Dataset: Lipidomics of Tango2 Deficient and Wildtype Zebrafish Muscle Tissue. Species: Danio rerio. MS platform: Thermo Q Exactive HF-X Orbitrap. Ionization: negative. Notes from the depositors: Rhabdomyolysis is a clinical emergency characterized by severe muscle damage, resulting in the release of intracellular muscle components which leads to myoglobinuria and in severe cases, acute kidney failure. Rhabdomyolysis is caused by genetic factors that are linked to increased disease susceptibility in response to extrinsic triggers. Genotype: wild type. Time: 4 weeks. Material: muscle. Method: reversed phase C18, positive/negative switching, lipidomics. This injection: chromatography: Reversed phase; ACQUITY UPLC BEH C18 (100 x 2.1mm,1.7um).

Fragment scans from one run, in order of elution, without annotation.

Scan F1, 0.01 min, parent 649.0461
(213.0154 4) (215.1798 10) (215.2065 11) (314.8451 2) (347.0136 2) (367.0245 2) (435.0235 20) (580.0491 3) (629.0376 2) (649.0461 100).

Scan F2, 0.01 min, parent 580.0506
(164.8495 1) (169.9153 1) (218.9269 3) (367.0357 9) (491.0477 1) (559.0374 2) (560.0456 2) (580.0504 100).

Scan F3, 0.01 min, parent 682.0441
(60.9103 11) (92.9943 6) (143.0113 21) (213.0146 33) (229.0116 5) (342.0104 5) (453.0339 100) (650.0560 5) (682.0454 43).

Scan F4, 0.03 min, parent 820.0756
(60.9099 30) (60.9131 38) (103.8541 21) (118.0791 19) (301.7055 39) (456.7981 19) (513.4570 20) (820.0793 100).

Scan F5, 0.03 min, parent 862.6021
(119.0432 20) (213.0140 22) (216.8973 17) (218.1266 100) (266.1234 17).

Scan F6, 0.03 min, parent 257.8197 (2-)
(203.8315 1) (218.1097 1) (219.8455 46) (221.8425 100) (257.8177 2).

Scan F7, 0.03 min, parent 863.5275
(213.0142 17) (218.1642 100) (540.6410 18) (560.0184 16).

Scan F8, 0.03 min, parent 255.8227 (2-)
(201.8353 2) (217.8501 2) (218.1555 2) (219.8455 100) (255.8232 1).

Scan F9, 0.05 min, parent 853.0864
(272.3123 28) (662.9549 30) (674.2045 27) (853.0875 100).

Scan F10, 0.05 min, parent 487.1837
(60.9168 12) (73.0397 72) (85.0398 7) (165.8518 5) (165.8683 4) (173.0581 6) (193.7940 5) (215.0590 66) (215.0845 11) (259.1069 100) (281.1196 5) (390.8411 5) (449.6815 4) (487.1835 62).

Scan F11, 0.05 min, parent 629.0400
(101.0471 2) (215.7944 19) (233.1020 2) (272.2280 2) (349.3487 2) (629.0397 100).

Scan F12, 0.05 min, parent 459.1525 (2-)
(50.0433 3) (60.9122 6) (64.8791 3) (85.2756 3) (95.3600 2) (122.8255 3) (245.0908 100) (296.3399 3) (301.6533 4) (459.1506 30).

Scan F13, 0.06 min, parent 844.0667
(60.9088 100) (60.9120 51) (132.0014 43) (170.9960 44) (535.2032 48) (702.4212 91) (702.5455 53).

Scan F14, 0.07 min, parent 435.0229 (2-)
(60.5489 1) (60.5519 1) (61.7969 1) (75.5091 1) (128.8481 1) (174.4368 1) (179.0568 1) (219.3766 3) (286.2787 1) (327.0069 2) (347.0123 3) (382.2559 1) (395.0071 1) (415.0149 2) (435.0234 100).

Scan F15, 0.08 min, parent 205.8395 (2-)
(118.9924 2) (123.8773 2) (125.8725 100) (126.8809 1) (157.8625 25) (159.8843 1) (160.8417 28) (161.8495 28) (162.9825 4) (174.8603 2) (205.8412 3) (219.1012 2) (223.8397 1).

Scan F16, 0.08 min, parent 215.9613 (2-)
(61.9873 2) (122.8934 2) (125.8725 100) (126.8807 7) (157.8627 27) (170.8706 4) (170.8860 1) (172.9923 3) (219.0900 3).

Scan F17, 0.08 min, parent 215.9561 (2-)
(61.9872 2) (115.9195 1) (122.8936 2) (125.8725 100) (126.8806 8) (141.9117 1) (157.8626 28) (170.8706 4) (170.8859 1) (172.9922 2).

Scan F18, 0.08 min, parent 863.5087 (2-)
(60.9087 100) (80.9249 43) (93.5845 42) (146.5959 43) (213.0151 93) (367.0180 65) (567.2054 51) (701.8388 64) (872.4827 48) (888.0574 49).

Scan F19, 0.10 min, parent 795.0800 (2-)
(60.5511 35) (60.5541 44) (82.0164 37) (94.5690 30) (100.1823 31) (129.0213 33) (134.3020 36) (219.3055 62) (219.3316 100) (795.0763 53).

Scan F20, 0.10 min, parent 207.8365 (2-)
(99.9251 2) (118.9923 2) (125.8725 54) (127.8696 100) (157.8626 14) (159.8597 26) (161.8853 2) (162.8387 44) (162.9832 2) (163.8466 41) (163.9862 3) (176.8581 2) (207.8391 6) (219.3050 1).

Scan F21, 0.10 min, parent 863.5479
(108.1098 27) (213.0145 48) (219.0236 100) (678.6297 35).

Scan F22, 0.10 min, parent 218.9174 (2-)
(61.9872 32) (127.8692 33) (128.8697 31) (129.8667 67) (160.8412 83) (161.8569 26) (172.8832 28) (174.9892 100) (175.0374 20) (178.9931 20) (184.8762 34) (198.9818 38) (198.9998 27) (201.8347 83) (201.8786 38) (202.8875 35).

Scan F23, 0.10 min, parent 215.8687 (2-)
(61.9873 2) (122.8935 1) (125.8725 100) (126.8804 7) (141.9124 1) (157.8626 29) (170.8704 4) (201.8672 1) (219.0961 1).

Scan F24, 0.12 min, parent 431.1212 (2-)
(60.5525 5) (65.8315 5) (117.7194 5) (125.0962 6) (143.0481 4) (160.8410 6) (173.0577 41) (187.0982 8) (199.0374 71) (219.3376 12) (219.3628 8) (231.0085 6) (231.0753 100) (390.9961 9) (403.5793 4) (411.0062 13) (431.1207 17) (446.6046 5).

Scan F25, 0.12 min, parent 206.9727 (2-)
(75.0021 6) (99.9250 3) (118.9923 54) (125.8725 32) (126.8729 2) (127.8695 58) (157.8627 9) (158.8632 1) (159.8597 15) (162.8385 24) (162.9825 100) (163.8465 22) (164.8951 2) (174.8606 8) (178.9916 1) (186.9993 2) (206.9716 25) (219.0890 4).

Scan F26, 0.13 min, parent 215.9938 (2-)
(61.9874 2) (122.8934 2) (125.8725 100) (126.8806 7) (157.8626 28) (170.8705 3) (170.8861 1) (172.9929 2) (199.8510 1) (218.6994 2).

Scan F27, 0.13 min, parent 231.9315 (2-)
(99.9249 54) (100.9327 24) (115.9198 41) (116.9275 29) (127.8695 100) (128.8775 15) (129.9358 19) (142.9436 19) (143.9518 22) (144.9228 18) (159.8595 29) (175.9417 55) (181.8972 55) (186.8740 15) (186.9353 26) (187.9417 24) (204.8840 25) (218.0848 25).

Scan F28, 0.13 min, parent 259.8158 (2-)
(54.2311 1) (60.5886 1) (60.5914 1) (62.9229 1) (90.9896 1) (123.1139 1) (126.0655 1) (158.8461 2) (160.8421 2) (203.8338 1) (217.8495 2) (218.0754 5) (221.8425 100) (223.8394 65) (259.8174 4) (263.6512 1).

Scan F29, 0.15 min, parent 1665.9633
(133.1258 26) (206.8296 25) (213.9208 25) (218.0422 49) (218.0675 100) (301.6976 33) (373.6096 31) (601.8246 23) (663.2051 25) (692.2630 26) (1585.6438 30).

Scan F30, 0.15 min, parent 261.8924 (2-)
(99.9250 14) (153.8679 11) (160.8417 77) (202.8869 7) (210.8918 7) (217.5283 14) (219.8455 100) (220.8532 9) (223.8395 59) (224.9077 6) (225.7984 10) (225.8368 13) (228.9033 19) (242.9194 18) (243.8097 11) (246.8691 32) (261.8931 49) (279.8572 17).

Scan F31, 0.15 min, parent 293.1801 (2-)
(56.7863 1) (60.8447 4) (96.9592 45) (100.5257 1) (137.3157 1) (164.8359 3) (164.9362 1) (215.2768 19) (244.7255 2) (244.9853 2) (252.9900 3) (272.9963 2) (293.1800 100).

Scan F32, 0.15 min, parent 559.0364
(118.0479 2) (141.1304 3) (180.0562 2) (187.0445 2) (204.1385 2) (218.0141 12) (229.8392 2) (246.8354 2) (250.1161 2) (401.8527 2) (559.0355 100).

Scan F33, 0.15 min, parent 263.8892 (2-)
(60.5943 8) (99.9250 7) (155.8651 8) (162.8386 63) (202.8874 8) (217.8492 8) (217.9957 13) (218.0228 13) (221.8425 100) (228.9034 10) (230.9001 16) (242.9190 10) (244.9156 13) (245.8431 8) (245.8866 7) (248.8658 41) (263.8899 53) (281.8535 7).

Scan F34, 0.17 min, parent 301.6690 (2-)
(60.8985 17) (65.2688 6) (68.2967 6) (70.9340 6) (79.6852 6) (80.1813 7) (124.9575 6) (191.8669 7) (215.0945 11) (215.1198 100) (221.8429 22) (223.8389 17) (251.9970 8) (262.8831 20) (263.8907 63) (265.8869 36) (287.0924 6) (292.0316 8).

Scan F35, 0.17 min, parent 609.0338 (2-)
(60.5593 8) (77.5268 5) (84.5074 5) (162.2451 5) (219.0613 22) (222.4489 5) (609.0343 100).

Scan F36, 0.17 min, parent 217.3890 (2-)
(60.5592 2) (61.9871 2) (68.9946 1) (125.8726 4) (126.8726 2) (127.8696 100) (128.8773 8) (145.0264 4) (156.8937 2) (158.8468 1) (159.8596 27) (170.8870 2) (172.8668 3) (172.9927 9) (176.9962 1) (181.8975 7) (184.8898 1) (219.0689 3).

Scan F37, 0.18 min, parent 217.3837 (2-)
(60.5650 1) (61.9874 3) (122.8940 1) (125.8731 5) (126.8731 2) (127.8695 100) (128.8771 8) (133.0458 1) (140.8995 2) (145.0259 5) (156.8946 1) (158.8622 1) (159.8597 29) (170.8872 1) (172.8672 4) (172.9923 9) (181.8976 5) (218.8910 4).

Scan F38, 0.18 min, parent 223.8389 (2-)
(60.5646 2) (61.9873 2) (65.4397 1) (92.4006 1) (97.9303 2) (99.9247 4) (143.8642 1) (164.8363 8) (167.0600 1) (178.8336 14) (186.8723 2) (204.8833 3) (205.8291 3) (206.8790 1) (218.8780 5) (221.8428 2) (223.8396 100) (241.8139 2).

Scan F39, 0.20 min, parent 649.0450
(55.9696 1) (155.1400 2) (166.0122 2) (213.0139 2) (215.1780 5) (215.2044 21) (347.0125 3) (367.0153 2) (403.7885 2) (435.0227 20) (580.0485 2) (629.0378 3) (649.0463 100).

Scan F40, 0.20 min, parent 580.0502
(60.9132 2) (108.0340 1) (155.0670 1) (367.0342 8) (491.0449 1) (559.0369 2) (560.0422 2) (580.0504 100).

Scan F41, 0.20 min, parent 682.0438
(83.8798 4) (103.9729 4) (106.0773 4) (143.0108 20) (157.2020 5) (206.9568 5) (213.0139 44) (219.0001 9) (219.0260 14) (257.0217 6) (347.2268 5) (377.6892 4) (453.0338 100) (650.0499 13) (667.0640 6) (675.3281 5) (682.0442 53).

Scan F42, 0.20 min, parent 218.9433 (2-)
(60.5604 21) (61.9872 32) (127.8698 51) (128.8699 42) (129.8665 100) (159.8598 19) (160.8417 97) (160.8565 18) (161.8562 33) (174.9900 81) (175.0373 28) (178.9927 22) (184.8765 26) (198.9816 41) (198.9997 22) (201.8348 72) (201.8799 24) (202.8871 31).

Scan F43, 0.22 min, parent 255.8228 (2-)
(201.8347 1) (217.8501 2) (218.1298 2) (219.8455 100) (255.8222 2).

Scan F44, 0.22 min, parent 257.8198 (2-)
(163.8696 1) (203.8318 2) (218.1036 1) (218.1400 1) (219.8456 48) (221.8425 100) (257.8195 3).

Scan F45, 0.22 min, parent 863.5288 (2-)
(60.9134 100) (72.3322 27) (85.5303 29) (96.3414 30) (155.2868 27) (213.0148 98) (301.6540 47) (701.8739 73) (873.2620 32).

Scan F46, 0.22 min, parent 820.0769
(60.9096 21) (60.9128 29) (71.9420 14) (134.9020 14) (636.8068 19) (701.9875 22) (820.0793 100).

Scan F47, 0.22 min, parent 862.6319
(60.9094 90) (213.0147 100) (246.9257 49) (435.0215 67) (459.0170 56) (702.0783 68) (702.2002 89) (771.1417 53).

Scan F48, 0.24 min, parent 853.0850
(60.9183 16) (84.8713 9) (149.8611 8) (186.9195 7) (215.0589 100) (215.0845 14) (790.7069 8) (853.0918 42).

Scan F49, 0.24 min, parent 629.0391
(178.1720 2) (283.7774 2) (406.4315 2) (501.0143 2) (629.0395 100).

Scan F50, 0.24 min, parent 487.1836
(68.9910 5) (73.0397 60) (85.0395 6) (173.0588 8) (215.7793 36) (215.8044 14) (259.1070 100) (309.8538 5) (317.1951 5) (487.1831 63).

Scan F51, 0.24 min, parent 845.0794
(60.9096 85) (182.9413 30) (271.7054 33) (449.7434 34) (701.6838 45) (845.0707 100).

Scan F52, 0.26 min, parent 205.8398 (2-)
(60.7326 1) (118.9920 1) (122.8935 1) (123.8769 2) (125.8725 100) (157.8626 28) (160.8416 29) (161.8495 27) (162.9824 2) (174.8609 1) (205.8400 4) (215.9578 4) (223.8393 1).

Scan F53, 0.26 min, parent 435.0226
(60.9182 1) (60.9212 1) (152.9953 1) (327.0059 3) (347.0121 2) (395.0105 1) (415.0134 2) (435.0234 100).

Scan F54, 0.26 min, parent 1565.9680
(112.0442 22) (116.3707 23) (119.6829 24) (131.8471 30) (162.2496 23) (218.7695 100) (301.6557 28) (336.3459 24) (354.9967 23) (470.7341 31) (820.0979 25).

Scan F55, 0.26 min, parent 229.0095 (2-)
(60.5622 2) (80.9159 32) (92.9945 1) (99.9249 2) (125.8725 12) (126.8797 2) (157.8625 3) (181.8971 11) (182.9546 3) (184.8759 2) (186.8738 2) (188.9965 3) (202.8872 4) (204.8843 3) (209.0030 3) (211.1336 2) (219.0035 5) (229.0098 100).

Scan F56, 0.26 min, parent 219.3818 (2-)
(127.8691 17) (128.8700 10) (129.8665 100) (160.8417 66) (161.8564 27) (166.8659 11) (174.9898 22) (181.8973 10) (184.8764 15) (198.9812 9) (201.8347 57) (201.8792 24) (202.8871 24).

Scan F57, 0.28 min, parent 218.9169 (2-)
(61.9873 28) (127.8696 40) (128.8698 24) (129.8666 100) (158.8932 25) (159.8929 20) (160.8417 96) (161.8564 26) (170.9869 28) (174.9897 95) (175.0373 24) (184.8761 32) (198.9818 31) (199.0000 25) (201.8344 54) (201.8798 51) (202.8873 34).

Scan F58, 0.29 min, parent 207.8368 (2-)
(118.9922 1) (119.9952 1) (125.8725 53) (127.8695 100) (157.8626 14) (159.8596 24) (162.8386 41) (162.9822 2) (163.8465 41) (163.9863 3) (207.8385 5) (219.3154 2).

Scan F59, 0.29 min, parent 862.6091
(60.0464 36) (60.9143 100) (63.9276 37) (96.1131 36) (194.1349 38) (213.0128 56) (310.6609 40) (554.5308 42) (586.0361 36) (702.0862 87).

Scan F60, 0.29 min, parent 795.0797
(119.0902 34) (210.8599 44) (219.0838 100) (219.1094 86) (795.0781 89).
